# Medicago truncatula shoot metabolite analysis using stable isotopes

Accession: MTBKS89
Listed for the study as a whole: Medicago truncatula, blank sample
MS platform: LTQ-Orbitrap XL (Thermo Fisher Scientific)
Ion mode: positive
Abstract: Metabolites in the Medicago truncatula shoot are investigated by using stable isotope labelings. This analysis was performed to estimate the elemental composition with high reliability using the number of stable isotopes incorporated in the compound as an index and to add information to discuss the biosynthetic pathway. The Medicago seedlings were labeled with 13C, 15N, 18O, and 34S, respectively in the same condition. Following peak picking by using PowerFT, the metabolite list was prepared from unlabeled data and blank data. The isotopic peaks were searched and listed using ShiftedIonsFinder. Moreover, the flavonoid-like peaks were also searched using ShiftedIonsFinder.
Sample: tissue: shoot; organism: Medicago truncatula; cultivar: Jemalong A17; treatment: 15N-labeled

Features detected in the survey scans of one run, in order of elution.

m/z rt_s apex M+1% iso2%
176.011 414 5.3e5 - -
110.060 414 4.5e5 - -
160.037 414 3.8e5 - -
297.085 414 2.5e5 - -
313.059 414 2.2e5 - -
336.061 414 2.2e5 - -
337.058 414 1.4e5 - -
298.082 414 1.4e5 - -
177.008 414 1.4e5 - -
152.071 414 1.2e5 - -
167.092 416 1.3e5 - -
224.077 417 3.1e5 - -
309.040 417 2.0e5 - -
189.040 417 1.7e5 - -
203.032 417 1.6e5 - -
118.086 419 6.6e5 5 -
163.110 419 4.9e5 - -
259.095 419 3.3e5 - -
162.113 419 2.3e5 - -
242.078 419 1.3e5 - -
265.082 419 1.2e5 - -
225.056 421 6.6e5 6 -
131.084 421 5.8e5 - -
351.069 421 4.1e5 14 -
221.077 421 3.6e5 - -
335.095 421 3.5e5 11 -
130.086 421 2.6e5 - -
447.161 421 2.5e5 14 -
224.059 421 2.2e5 - -
222.074 421 1.6e5 - -
173.042 421 1.3e5 - -
125.986 421 1.2e5 - -
191.067 422 7.9e5 - -
198.088 422 7.1e5 - -
199.085 422 3.8e5 - -
201.079 422 2.5e5 - -
471.097 422 1.2e5 - -
119.016 422 1.2e5 - -
207.050 423 6.9e5 7 -
239.035 423 6.7e5 7 -
147.065 423 6.1e5 - -
473.082 423 3.8e5 - -
238.038 423 3.3e5 - -
205.093 423 1.3e5 - -
195.088 425 4.3e5 - -
457.117 425 4.0e5 - -
205.097 425 2.4e5 - -
211.082 425 2.3e5 - -
256.139 425 1.8e5 - -
257.092 425 1.5e5 - -
129.055 426 5.1e5 - -
344.156 426 4.4e5 - -
285.122 426 2.6e5 - -
275.071 426 2.5e5 - -
200.044 426 2.4e5 - -
286.119 426 1.9e5 - -
349.111 426 1.7e5 - -
365.085 426 1.6e5 - -
445.100 428 5.0e5 - -
433.182 428 4.7e5 - -
119.070 428 4.6e5 - -
344.192 428 4.2e5 - -
354.025 428 4.2e5 - -
597.261 428 4.2e5 - -
245.060 428 4.1e5 - -
444.103 428 3.8e5 - -
270.155 428 2.9e5 - -
317.158 428 2.8e5 - -
211.077 428 2.8e5 - -
475.198 428 2.1e5 - -
489.114 428 1.9e5 - -
432.185 428 1.6e5 - -
361.117 428 1.6e5 - -
355.033 428 1.5e5 - -
359.145 428 1.4e5 - -
279.085 428 1.3e5 - -
282.079 428 1.3e5 - -
210.080 428 1.2e5 - -
353.056 429 8.5e5 - -
263.099 429 8.4e5 - -
662.215 429 7.4e5 22 -
203.080 429 6.9e5 - -
101.060 429 6.9e5 - -
269.123 429 6.6e5 - -
300.129 429 6.5e5 - -
352.059 429 6.4e5 - -
257.079 429 6.3e5 - -
151.060 429 6.2e5 - -
286.150 429 6.1e5 - -
405.129 429 5.9e5 - -
155.063 429 5.8e5 - -
221.118 429 5.0e5 - -
175.073 429 4.9e5 - -
295.103 429 4.7e5 - -
150.078 429 4.6e5 - -
192.051 429 4.5e5 - -
265.092 429 4.3e5 - -
295.118 429 4.1e5 - -
133.050 429 4.1e5 - -
177.066 429 4.0e5 - -
